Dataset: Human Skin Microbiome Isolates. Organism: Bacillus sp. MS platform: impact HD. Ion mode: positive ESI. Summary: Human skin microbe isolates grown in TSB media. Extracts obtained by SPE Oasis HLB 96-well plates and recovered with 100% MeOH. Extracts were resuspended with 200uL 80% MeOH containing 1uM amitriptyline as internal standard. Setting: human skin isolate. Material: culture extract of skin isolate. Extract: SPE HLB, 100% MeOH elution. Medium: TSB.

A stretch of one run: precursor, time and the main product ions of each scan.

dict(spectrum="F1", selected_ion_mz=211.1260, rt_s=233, mzs=[70.032, 72.012, 86.064, 98.031, 114.064, 127.061, 138.103, 153.042, 154.050, 155.057, 155.132, 166.102, 183.129, 211.126], intensities=[55, 11, 17, 66, 44, 9, 72, 11, 100, 11, 30, 14, 34, 79])

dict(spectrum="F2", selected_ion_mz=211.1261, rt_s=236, mzs=[70.031, 86.065, 98.031, 114.064, 122.997, 127.059, 135.000, 138.102, 153.041, 154.051, 155.132, 166.101, 183.129, 211.126], intensities=[81, 27, 57, 35, 11, 10, 10, 68, 16, 100, 12, 13, 42, 75])

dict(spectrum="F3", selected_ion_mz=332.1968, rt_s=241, mzs=[72.047, 73.051, 81.038, 95.056, 109.072, 123.090, 130.976, 133.076, 186.128, 187.133, 211.188, 275.101], intensities=[40, 4, 6, 3, 3, 3, 3, 3, 100, 10, 7, 3])

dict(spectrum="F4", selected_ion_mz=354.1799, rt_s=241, mzs=[81.038, 95.055, 155.045, 193.075, 196.040, 197.133, 208.115, 209.111, 240.106, 254.121, 255.126, 306.192, 352.197, 354.180], intensities=[3, 4, 13, 4, 3, 3, 3, 2, 2, 70, 7, 3, 5, 100])

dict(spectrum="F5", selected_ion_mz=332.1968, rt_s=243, mzs=[69.037, 72.047, 73.051, 81.038, 97.036, 98.030, 113.033, 186.129, 187.134, 209.171, 211.187, 259.070, 287.068, 305.080], intensities=[4, 76, 5, 4, 5, 5, 5, 100, 11, 4, 6, 4, 6, 4])

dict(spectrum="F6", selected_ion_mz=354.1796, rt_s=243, mzs=[112.012, 140.010, 141.028, 148.988, 155.045, 175.066, 193.076, 210.057, 237.206, 254.122, 255.124, 265.201, 352.204, 354.179], intensities=[5, 5, 4, 11, 17, 6, 46, 5, 5, 77, 9, 4, 12, 100])

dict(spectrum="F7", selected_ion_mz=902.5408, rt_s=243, mzs=[120.054, 171.055, 228.118, 239.161, 279.158, 313.212, 318.134, 341.208, 426.302, 449.234, 450.238, 451.239, 454.297, 902.537], intensities=[7, 12, 6, 6, 17, 7, 20, 21, 19, 100, 30, 6, 12, 30])

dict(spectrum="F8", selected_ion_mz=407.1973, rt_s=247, mzs=[84.050, 110.042, 120.054, 130.974, 136.051, 146.948, 148.987, 183.130, 197.112, 211.127, 263.073, 351.132, 405.188, 407.198], intensities=[6, 8, 5, 7, 6, 6, 9, 5, 18, 15, 6, 13, 6, 100])

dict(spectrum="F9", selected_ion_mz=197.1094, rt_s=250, mzs=[70.032, 72.048, 98.030, 100.050, 112.082, 116.960, 124.086, 136.995, 141.115, 153.044, 154.051, 155.058, 169.112, 197.108], intensities=[26, 12, 49, 6, 6, 6, 45, 7, 23, 17, 100, 9, 29, 39])

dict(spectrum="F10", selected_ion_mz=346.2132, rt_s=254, mzs=[72.047, 73.050, 95.057, 97.070, 106.021, 107.058, 110.044, 113.031, 118.059, 148.988, 168.117, 186.129, 187.134, 232.138], intensities=[54, 3, 4, 3, 7, 3, 3, 5, 4, 4, 3, 100, 12, 3])

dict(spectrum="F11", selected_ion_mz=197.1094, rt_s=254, mzs=[70.032, 72.047, 98.030, 98.947, 124.086, 125.046, 132.932, 137.047, 141.116, 153.043, 154.051, 169.113, 195.096, 197.110], intensities=[37, 10, 31, 9, 61, 5, 5, 9, 20, 17, 100, 26, 7, 34])

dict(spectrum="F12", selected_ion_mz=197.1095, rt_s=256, mzs=[70.031, 72.047, 98.030, 98.947, 100.049, 124.086, 124.995, 141.114, 153.042, 154.051, 155.054, 169.113, 180.083, 197.109], intensities=[44, 14, 59, 12, 21, 42, 8, 13, 13, 100, 7, 30, 8, 38])

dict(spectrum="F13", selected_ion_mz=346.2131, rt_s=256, mzs=[72.048, 81.038, 86.065, 95.055, 106.021, 109.073, 113.033, 123.092, 130.976, 186.128, 187.132, 200.145, 225.203, 232.137], intensities=[30, 5, 7, 8, 7, 4, 6, 4, 6, 100, 10, 6, 16, 4])

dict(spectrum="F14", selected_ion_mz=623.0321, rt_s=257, mzs=[289.931, 331.944, 351.951, 393.964, 413.970, 415.966, 455.982, 457.979, 475.989, 477.985, 540.004, 541.006, 558.015, 623.032], intensities=[8, 13, 10, 23, 15, 14, 21, 8, 24, 39, 100, 9, 34, 83])

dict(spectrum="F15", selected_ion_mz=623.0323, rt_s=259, mzs=[289.931, 331.943, 351.951, 393.963, 413.970, 415.966, 455.982, 457.978, 475.989, 477.984, 540.004, 541.005, 558.015, 623.031], intensities=[8, 13, 9, 23, 15, 14, 20, 7, 24, 40, 100, 8, 32, 80])

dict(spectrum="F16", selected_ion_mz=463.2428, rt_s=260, mzs=[72.047, 104.025, 120.055, 129.076, 148.988, 150.032, 186.128, 187.132, 214.128, 215.128, 314.186, 352.147, 368.202, 386.213], intensities=[9, 9, 8, 6, 6, 5, 100, 17, 17, 6, 10, 7, 6, 6])

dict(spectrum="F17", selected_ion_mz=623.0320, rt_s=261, mzs=[289.931, 331.944, 351.951, 393.963, 413.970, 415.966, 455.983, 457.980, 475.989, 477.985, 540.004, 541.006, 558.015, 623.031], intensities=[7, 12, 9, 23, 14, 15, 21, 6, 21, 38, 100, 8, 32, 79])

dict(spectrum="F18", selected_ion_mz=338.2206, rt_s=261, mzs=[103.028, 110.042, 130.975, 148.991, 167.002, 310.193, 336.210, 338.219], intensities=[6, 7, 12, 12, 5, 7, 6, 100])

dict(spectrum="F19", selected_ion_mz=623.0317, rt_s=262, mzs=[289.931, 331.944, 351.950, 393.963, 413.970, 415.966, 455.982, 457.978, 475.990, 477.985, 540.004, 541.006, 558.015, 623.031], intensities=[8, 14, 9, 23, 15, 15, 21, 7, 22, 38, 100, 8, 34, 83])

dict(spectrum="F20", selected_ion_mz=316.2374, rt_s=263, mzs=[76.006, 81.038, 83.055, 93.040, 95.056, 97.035, 107.057, 109.073, 111.052, 121.075, 123.090, 135.092, 149.109, 205.176], intensities=[30, 49, 43, 63, 57, 22, 64, 76, 26, 100, 33, 99, 90, 29])

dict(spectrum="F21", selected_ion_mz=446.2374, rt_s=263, mzs=[292.183, 310.194, 311.194, 326.190, 327.190, 328.206, 336.175, 344.202, 345.206, 354.187, 355.190, 372.198, 373.200, 390.208], intensities=[7, 31, 7, 28, 7, 9, 18, 24, 8, 63, 27, 100, 21, 15])

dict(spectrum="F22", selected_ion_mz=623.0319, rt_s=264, mzs=[289.930, 331.944, 351.951, 393.963, 413.971, 415.966, 455.982, 457.978, 475.990, 477.985, 540.004, 541.007, 558.015, 623.032], intensities=[7, 13, 10, 25, 16, 15, 21, 7, 23, 40, 100, 9, 33, 82])

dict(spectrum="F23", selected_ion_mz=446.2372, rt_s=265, mzs=[148.990, 205.020, 292.180, 308.176, 310.194, 326.189, 328.203, 336.174, 344.203, 354.186, 355.189, 372.197, 373.199, 390.210], intensities=[8, 8, 8, 8, 26, 20, 15, 16, 21, 100, 29, 81, 24, 13])

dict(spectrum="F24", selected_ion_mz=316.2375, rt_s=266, mzs=[76.006, 79.021, 81.038, 83.054, 93.040, 95.056, 97.035, 107.057, 109.073, 121.075, 123.090, 135.092, 149.109, 205.177], intensities=[33, 34, 58, 44, 56, 37, 38, 47, 50, 79, 46, 100, 78, 32])

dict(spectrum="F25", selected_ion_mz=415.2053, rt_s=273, mzs=[91.024, 107.057, 119.059, 120.062, 133.041, 135.056], intensities=[5, 10, 100, 12, 3, 15])

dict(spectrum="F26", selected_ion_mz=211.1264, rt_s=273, mzs=[70.031, 72.011, 86.065, 92.989, 98.030, 110.030, 111.999, 114.064, 127.060, 138.104, 154.050, 155.130, 183.127, 211.126], intensities=[80, 9, 23, 10, 100, 11, 6, 22, 12, 78, 81, 31, 31, 61])

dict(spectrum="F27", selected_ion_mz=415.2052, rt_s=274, mzs=[91.024, 107.058, 117.043, 119.059, 120.063, 133.039, 135.055], intensities=[5, 10, 4, 100, 14, 4, 17])

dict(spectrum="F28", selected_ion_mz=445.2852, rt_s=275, mzs=[72.048, 86.065, 132.077, 186.129, 187.132, 214.126, 215.129, 314.185], intensities=[12, 2, 3, 100, 15, 14, 2, 4])

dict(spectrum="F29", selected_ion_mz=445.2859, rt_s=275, mzs=[72.047, 86.065, 132.077, 186.129, 187.132, 214.126, 314.185], intensities=[19, 3, 3, 100, 15, 13, 3])

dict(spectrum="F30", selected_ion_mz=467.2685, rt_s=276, mzs=[155.045, 186.129, 210.047, 254.122, 255.125, 270.088, 278.114, 288.098, 306.111, 353.195, 354.180, 355.183, 356.186, 467.268], intensities=[3, 7, 2, 30, 4, 2, 3, 3, 6, 3, 100, 24, 2, 63])

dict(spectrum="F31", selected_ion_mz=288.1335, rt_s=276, mzs=[83.018, 86.065, 156.011, 174.023, 192.035, 203.081, 210.047, 224.065, 228.060, 242.092, 251.113, 260.105, 270.088, 278.115], intensities=[20, 16, 45, 45, 64, 31, 100, 17, 13, 19, 33, 39, 22, 85])

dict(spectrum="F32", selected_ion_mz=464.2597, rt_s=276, mzs=[155.045, 186.129, 214.126, 254.122, 255.126, 278.115, 288.100, 306.111, 353.195, 354.180, 355.183], intensities=[3, 15, 4, 21, 2, 2, 2, 6, 2, 100, 15])

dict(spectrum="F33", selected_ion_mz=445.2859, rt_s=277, mzs=[72.048, 86.065, 132.076, 186.129, 187.132, 214.126, 314.184], intensities=[19, 3, 3, 100, 15, 13, 3])

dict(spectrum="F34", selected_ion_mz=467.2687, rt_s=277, mzs=[155.045, 186.129, 254.121, 255.124, 278.114, 288.099, 306.110, 353.197, 354.180, 355.183, 356.186, 467.268], intensities=[3, 6, 28, 4, 2, 3, 5, 2, 100, 25, 2, 59])

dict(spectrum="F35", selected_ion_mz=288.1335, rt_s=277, mzs=[86.066, 156.010, 170.028, 174.023, 192.035, 203.081, 210.047, 224.064, 228.060, 242.092, 251.113, 260.104, 270.087, 278.114], intensities=[14, 48, 10, 43, 61, 26, 100, 19, 17, 25, 42, 39, 26, 82])

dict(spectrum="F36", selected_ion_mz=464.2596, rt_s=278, mzs=[186.129, 214.126, 254.122, 255.125, 288.099, 306.111, 353.196, 354.180, 355.183], intensities=[13, 4, 22, 3, 2, 4, 2, 100, 15])

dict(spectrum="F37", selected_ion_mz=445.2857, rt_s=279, mzs=[72.048, 86.065, 132.077, 186.129, 187.132, 214.125, 314.185], intensities=[23, 3, 3, 100, 16, 12, 2])

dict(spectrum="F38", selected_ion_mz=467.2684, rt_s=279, mzs=[130.976, 155.045, 186.127, 210.047, 236.111, 254.121, 255.125, 299.246, 306.113, 353.197, 354.180, 355.183, 356.184, 467.268], intensities=[2, 4, 2, 2, 2, 36, 4, 28, 2, 2, 100, 22, 3, 60])

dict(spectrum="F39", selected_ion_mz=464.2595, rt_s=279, mzs=[130.978, 145.078, 147.091, 148.989, 155.047, 159.094, 186.127, 197.116, 214.124, 223.032, 254.122, 255.127, 354.180, 355.181], intensities=[4, 5, 3, 4, 3, 2, 10, 3, 3, 2, 22, 3, 100, 21])

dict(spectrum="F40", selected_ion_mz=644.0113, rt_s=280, mzs=[95.056, 109.073, 111.089, 137.107, 151.125, 207.191, 225.203, 297.161, 299.247, 300.250, 317.255, 333.183, 437.191, 644.013], intensities=[7, 7, 8, 11, 9, 12, 20, 7, 100, 23, 13, 8, 7, 23])

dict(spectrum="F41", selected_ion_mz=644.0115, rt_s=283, mzs=[84.998, 95.056, 109.073, 111.089, 123.092, 125.105, 137.109, 207.191, 225.205, 243.216, 299.246, 300.248, 317.257, 644.014], intensities=[5, 11, 12, 9, 9, 4, 9, 12, 16, 8, 100, 21, 11, 9])

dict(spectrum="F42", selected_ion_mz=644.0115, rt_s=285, mzs=[95.055, 97.072, 111.090, 120.055, 123.090, 137.110, 145.025, 150.984, 225.204, 243.219, 299.245, 300.248, 317.255, 644.010], intensities=[11, 7, 10, 6, 15, 6, 7, 8, 13, 9, 100, 15, 8, 18])

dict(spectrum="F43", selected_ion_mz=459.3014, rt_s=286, mzs=[72.047, 86.065, 87.068, 132.077, 186.129, 187.133, 200.146, 201.149, 214.126, 215.130, 228.143, 328.204, 368.206], intensities=[15, 23, 2, 9, 100, 14, 46, 8, 12, 4, 2, 3, 3])

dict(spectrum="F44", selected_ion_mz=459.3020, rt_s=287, mzs=[72.047, 86.066, 132.076, 186.129, 187.132, 200.146, 201.149, 214.126, 215.129, 228.143, 328.200], intensities=[15, 13, 8, 100, 14, 34, 8, 9, 2, 3, 4])

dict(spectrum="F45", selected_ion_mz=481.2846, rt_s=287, mzs=[148.986, 155.045, 254.122, 255.124, 268.136, 297.163, 315.174, 333.185, 368.195, 369.201, 370.201, 389.214, 461.181, 481.283], intensities=[3, 9, 26, 6, 7, 10, 11, 9, 100, 29, 8, 6, 4, 62])

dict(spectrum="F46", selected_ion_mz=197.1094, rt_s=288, mzs=[70.032, 72.048, 98.031, 98.947, 100.046, 111.998, 124.085, 125.044, 126.051, 141.116, 153.043, 154.050, 169.111, 197.110], intensities=[50, 18, 53, 7, 9, 5, 43, 6, 7, 9, 19, 100, 32, 37])

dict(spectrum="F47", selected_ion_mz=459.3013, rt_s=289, mzs=[72.048, 86.065, 130.976, 132.077, 143.060, 186.129, 187.131, 200.143, 214.127, 215.129], intensities=[15, 5, 3, 5, 2, 100, 10, 5, 15, 4])

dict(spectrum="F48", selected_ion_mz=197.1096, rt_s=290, mzs=[70.031, 72.048, 98.031, 100.047, 112.000, 124.086, 126.053, 137.047, 141.115, 153.043, 154.050, 155.057, 169.110, 197.109], intensities=[53, 14, 87, 10, 7, 39, 7, 8, 13, 36, 100, 13, 28, 40])

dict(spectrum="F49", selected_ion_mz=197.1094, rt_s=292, mzs=[70.031, 72.046, 98.030, 98.946, 100.047, 109.058, 112.001, 124.086, 141.114, 152.084, 153.043, 154.050, 169.112, 197.108], intensities=[39, 10, 58, 6, 8, 6, 5, 45, 8, 6, 16, 100, 36, 30])

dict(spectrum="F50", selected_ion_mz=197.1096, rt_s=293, mzs=[70.032, 72.048, 98.030, 100.046, 111.998, 124.086, 125.044, 137.045, 141.114, 153.043, 154.051, 155.055, 169.113, 197.111], intensities=[50, 9, 83, 11, 9, 56, 6, 7, 20, 17, 100, 8, 30, 34])

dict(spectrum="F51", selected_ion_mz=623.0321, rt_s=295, mzs=[289.931, 331.944, 351.952, 393.963, 413.970, 415.967, 455.983, 457.979, 475.989, 477.985, 540.004, 541.007, 558.015, 623.031], intensities=[9, 14, 11, 27, 17, 16, 24, 7, 25, 42, 100, 10, 34, 80])

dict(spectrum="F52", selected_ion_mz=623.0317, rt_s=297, mzs=[289.932, 331.944, 351.950, 393.964, 413.970, 415.967, 455.983, 457.979, 475.990, 477.985, 540.004, 541.005, 558.014, 623.032], intensities=[8, 13, 10, 25, 15, 15, 22, 7, 23, 37, 100, 9, 33, 78])

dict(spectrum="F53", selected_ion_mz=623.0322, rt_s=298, mzs=[289.931, 331.944, 351.951, 393.964, 413.970, 415.966, 455.983, 457.978, 475.989, 477.985, 540.004, 541.007, 558.015, 623.031], intensities=[8, 13, 10, 28, 15, 14, 23, 7, 27, 39, 100, 10, 32, 77])

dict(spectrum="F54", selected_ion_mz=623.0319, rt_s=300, mzs=[289.930, 331.944, 351.952, 393.963, 413.971, 415.967, 455.983, 457.978, 475.989, 477.986, 540.004, 541.006, 558.015, 623.032], intensities=[8, 15, 10, 27, 16, 14, 22, 7, 22, 39, 100, 9, 33, 79])

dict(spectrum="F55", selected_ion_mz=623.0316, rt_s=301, mzs=[289.931, 331.943, 351.950, 393.964, 413.972, 415.966, 455.982, 457.979, 475.989, 477.985, 540.003, 541.006, 558.014, 623.032], intensities=[8, 13, 10, 24, 15, 14, 21, 7, 23, 41, 100, 10, 34, 80])

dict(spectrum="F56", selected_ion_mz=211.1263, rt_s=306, mzs=[70.032, 72.011, 86.065, 98.031, 114.064, 130.976, 138.103, 153.042, 154.050, 155.132, 166.099, 183.129, 194.098, 211.126], intensities=[100, 17, 46, 100, 44, 12, 77, 17, 100, 24, 15, 48, 14, 78])

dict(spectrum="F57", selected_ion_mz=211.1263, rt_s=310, mzs=[70.031, 72.011, 86.066, 98.031, 114.064, 126.053, 127.061, 138.104, 153.044, 154.051, 155.132, 183.128, 194.100, 211.126], intensities=[80, 11, 26, 71, 34, 8, 17, 100, 13, 95, 22, 27, 10, 83])

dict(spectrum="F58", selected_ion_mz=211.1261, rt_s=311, mzs=[70.031, 72.011, 86.066, 98.030, 111.999, 114.064, 127.060, 130.976, 138.103, 153.043, 154.051, 155.131, 183.129, 211.126], intensities=[75, 13, 25, 92, 9, 31, 10, 10, 90, 10, 100, 16, 26, 69])

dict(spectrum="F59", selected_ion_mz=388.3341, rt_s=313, mzs=[114.065, 130.978, 132.077, 133.079, 225.027, 283.250, 284.255, 388.332], intensities=[14, 11, 71, 5, 8, 100, 20, 11])

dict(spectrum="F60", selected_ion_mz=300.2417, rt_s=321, mzs=[67.020, 71.053, 76.006, 81.038, 82.042, 83.053, 85.070, 93.038, 95.055, 97.072, 109.073, 111.090, 123.090, 137.107], intensities=[9, 7, 43, 50, 6, 14, 23, 9, 100, 13, 66, 7, 16, 12])

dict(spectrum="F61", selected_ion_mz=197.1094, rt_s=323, mzs=[70.031, 72.047, 98.031, 100.046, 112.000, 124.086, 137.045, 141.112, 153.043, 154.051, 155.055, 169.111, 180.086, 197.109], intensities=[36, 15, 82, 8, 7, 53, 16, 17, 22, 100, 6, 53, 7, 53])

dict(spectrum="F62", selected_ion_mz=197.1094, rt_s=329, mzs=[70.031, 72.048, 98.031, 100.046, 124.085, 127.062, 137.048, 141.115, 151.100, 153.041, 154.051, 169.113, 180.082, 197.109], intensities=[52, 8, 40, 17, 35, 5, 8, 15, 8, 12, 100, 24, 7, 13])

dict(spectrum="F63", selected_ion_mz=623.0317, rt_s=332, mzs=[289.931, 331.944, 351.951, 393.963, 413.971, 415.966, 455.984, 457.978, 475.991, 477.985, 540.004, 541.005, 558.015, 623.032], intensities=[10, 15, 11, 27, 16, 15, 20, 7, 23, 39, 100, 10, 30, 77])

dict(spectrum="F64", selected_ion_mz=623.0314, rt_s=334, mzs=[289.931, 331.944, 351.951, 393.963, 413.970, 415.966, 455.983, 457.980, 475.990, 477.985, 540.004, 541.008, 558.015, 623.032], intensities=[7, 13, 10, 26, 15, 16, 22, 7, 25, 40, 100, 9, 30, 74])

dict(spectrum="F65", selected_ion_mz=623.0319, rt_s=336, mzs=[289.932, 331.944, 351.952, 393.964, 413.970, 415.966, 455.982, 457.979, 475.989, 477.985, 540.004, 541.005, 558.015, 623.032], intensities=[7, 12, 9, 26, 16, 14, 22, 7, 22, 38, 100, 9, 31, 71])

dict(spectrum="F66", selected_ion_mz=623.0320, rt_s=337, mzs=[289.932, 331.944, 351.951, 393.964, 413.970, 415.967, 455.982, 457.979, 475.991, 477.985, 540.003, 541.006, 558.015, 623.032], intensities=[10, 15, 11, 28, 19, 17, 22, 6, 27, 42, 100, 8, 35, 82])

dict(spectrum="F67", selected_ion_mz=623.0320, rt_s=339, mzs=[289.931, 331.944, 351.951, 393.964, 413.971, 415.967, 455.983, 457.978, 475.989, 477.985, 540.004, 541.006, 558.015, 623.031], intensities=[9, 13, 9, 21, 14, 14, 21, 8, 24, 37, 100, 8, 31, 73])

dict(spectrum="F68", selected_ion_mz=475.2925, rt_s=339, mzs=[147.093, 174.995, 251.032, 252.035, 307.098, 308.101, 325.110, 363.163, 364.165, 365.170, 419.228], intensities=[2, 2, 100, 18, 92, 19, 2, 74, 20, 3, 6])

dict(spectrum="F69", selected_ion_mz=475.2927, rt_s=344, mzs=[171.042, 251.032, 252.036, 269.052, 307.098, 308.102, 309.107, 363.162, 364.166, 381.178, 419.221], intensities=[3, 100, 18, 4, 96, 22, 4, 50, 18, 3, 5])

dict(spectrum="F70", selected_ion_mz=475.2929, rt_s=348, mzs=[174.994, 251.031, 252.035, 269.043, 307.098, 308.102, 325.110, 363.165, 364.166, 381.172, 419.227, 473.311], intensities=[3, 100, 15, 2, 82, 19, 2, 71, 15, 2, 4, 3])

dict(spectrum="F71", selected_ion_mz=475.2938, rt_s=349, mzs=[174.994, 251.032, 252.036, 253.036, 269.047, 299.049, 307.098, 308.102, 325.103, 363.163, 364.169, 365.175, 419.228, 420.230], intensities=[4, 96, 17, 3, 3, 2, 100, 24, 2, 74, 19, 4, 3, 3])

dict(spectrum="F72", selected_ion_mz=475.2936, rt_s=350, mzs=[174.996, 251.032, 252.035, 269.045, 307.097, 308.100, 309.103, 363.163, 364.166, 365.166, 419.231], intensities=[3, 100, 15, 2, 77, 21, 3, 52, 16, 2, 4])

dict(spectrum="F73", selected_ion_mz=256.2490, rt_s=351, mzs=[83.056, 88.045, 95.057, 100.046, 102.063, 114.065, 116.080, 130.098, 144.115, 200.184, 256.249], intensities=[3, 13, 2, 2, 7, 1, 2, 3, 3, 2, 100])

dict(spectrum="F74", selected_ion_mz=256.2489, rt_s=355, mzs=[88.045, 102.063, 116.080, 130.097, 144.116, 158.131, 256.248], intensities=[10, 12, 5, 7, 4, 4, 100])

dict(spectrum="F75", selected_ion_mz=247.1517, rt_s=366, mzs=[107.032, 120.055, 124.061, 125.063, 148.063, 154.051, 165.090, 172.091], intensities=[22, 32, 100, 8, 43, 27, 5, 6])

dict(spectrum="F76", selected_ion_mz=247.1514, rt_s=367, mzs=[70.033, 83.029, 98.030, 103.028, 120.052, 124.061, 125.066, 131.023, 148.064, 153.045, 154.051, 165.091, 245.109], intensities=[7, 8, 10, 6, 36, 100, 7, 6, 48, 10, 27, 8, 5])

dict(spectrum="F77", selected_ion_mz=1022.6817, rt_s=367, mzs=[199.161, 227.160, 324.207, 342.195, 360.206, 437.292, 455.283, 568.389, 681.475, 685.451, 699.466, 700.469, 909.602, 1022.679], intensities=[18, 34, 19, 38, 17, 23, 69, 34, 42, 20, 93, 43, 25, 100])

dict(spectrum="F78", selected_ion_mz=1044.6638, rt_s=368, mzs=[287.135, 1044.664], intensities=[1, 100])

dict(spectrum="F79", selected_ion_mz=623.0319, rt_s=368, mzs=[289.930, 331.944, 351.950, 393.964, 413.970, 415.965, 455.983, 457.979, 475.990, 477.986, 540.004, 541.007, 558.014, 623.032], intensities=[8, 14, 9, 24, 14, 15, 20, 7, 25, 39, 100, 9, 34, 79])

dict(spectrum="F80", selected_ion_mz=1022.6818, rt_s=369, mzs=[86.065, 199.162, 227.158, 324.205, 342.194, 437.293, 455.284, 568.390, 681.473, 685.449, 699.466, 700.470, 909.602, 1022.681], intensities=[24, 25, 27, 27, 53, 31, 65, 49, 31, 46, 97, 35, 28, 100])

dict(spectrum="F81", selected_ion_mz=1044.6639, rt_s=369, mzs=[1044.445, 1044.664], intensities=[1, 100])

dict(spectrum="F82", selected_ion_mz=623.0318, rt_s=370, mzs=[289.931, 331.944, 351.951, 393.963, 413.971, 415.966, 455.983, 457.978, 475.990, 477.985, 540.004, 541.006, 558.015, 623.033], intensities=[7, 13, 10, 23, 15, 14, 21, 6, 24, 37, 100, 9, 32, 78])

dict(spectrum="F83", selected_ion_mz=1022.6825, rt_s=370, mzs=[86.065, 227.159, 324.209, 342.194, 455.283, 550.378, 568.382, 681.469, 685.454, 686.457, 699.467, 700.468, 909.593, 1022.680], intensities=[15, 39, 16, 39, 60, 15, 27, 22, 37, 16, 72, 29, 20, 100])

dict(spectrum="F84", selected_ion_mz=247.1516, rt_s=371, mzs=[70.031, 98.033, 107.032, 120.054, 124.062, 125.063, 148.063, 154.051, 165.092], intensities=[7, 5, 9, 33, 100, 9, 25, 19, 13])

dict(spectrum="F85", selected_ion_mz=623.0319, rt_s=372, mzs=[289.931, 331.944, 351.952, 393.963, 413.971, 415.966, 455.982, 457.979, 475.990, 477.986, 540.004, 541.005, 558.014, 623.032], intensities=[7, 11, 11, 24, 16, 14, 22, 7, 23, 38, 100, 10, 31, 83])

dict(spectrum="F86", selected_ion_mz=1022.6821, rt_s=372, mzs=[227.159, 229.102, 338.225, 342.192, 451.311, 455.283, 456.286, 469.323, 568.387, 582.408, 685.451, 686.455, 699.466, 1022.680], intensities=[31, 20, 20, 36, 36, 63, 23, 29, 26, 27, 96, 40, 35, 100])

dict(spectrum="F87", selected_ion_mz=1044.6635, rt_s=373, mzs=[1044.664], intensities=[100])

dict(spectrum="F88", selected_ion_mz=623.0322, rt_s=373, mzs=[289.931, 331.943, 351.950, 393.964, 413.969, 415.965, 455.981, 457.978, 475.989, 477.986, 540.004, 541.006, 558.014, 623.031], intensities=[8, 13, 10, 23, 16, 14, 19, 6, 23, 42, 100, 10, 34, 76])

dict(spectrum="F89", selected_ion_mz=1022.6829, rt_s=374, mzs=[86.065, 227.159, 338.223, 342.193, 451.311, 455.282, 469.322, 564.396, 568.386, 582.408, 667.438, 685.449, 686.455, 1022.680], intensities=[15, 26, 23, 32, 19, 42, 21, 15, 17, 23, 16, 100, 31, 82])

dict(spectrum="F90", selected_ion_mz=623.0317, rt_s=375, mzs=[289.931, 331.943, 351.951, 393.964, 413.970, 415.966, 455.982, 457.979, 475.990, 477.985, 540.004, 541.007, 558.015, 623.032], intensities=[8, 16, 10, 24, 15, 14, 22, 8, 23, 40, 100, 8, 33, 77])

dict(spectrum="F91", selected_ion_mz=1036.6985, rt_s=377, mzs=[227.158, 342.194, 441.263, 455.284, 568.366, 582.409, 596.430, 685.450, 686.448, 695.498, 699.466, 700.467, 923.609, 1036.698], intensities=[29, 26, 28, 37, 19, 25, 19, 89, 25, 21, 53, 24, 19, 100])
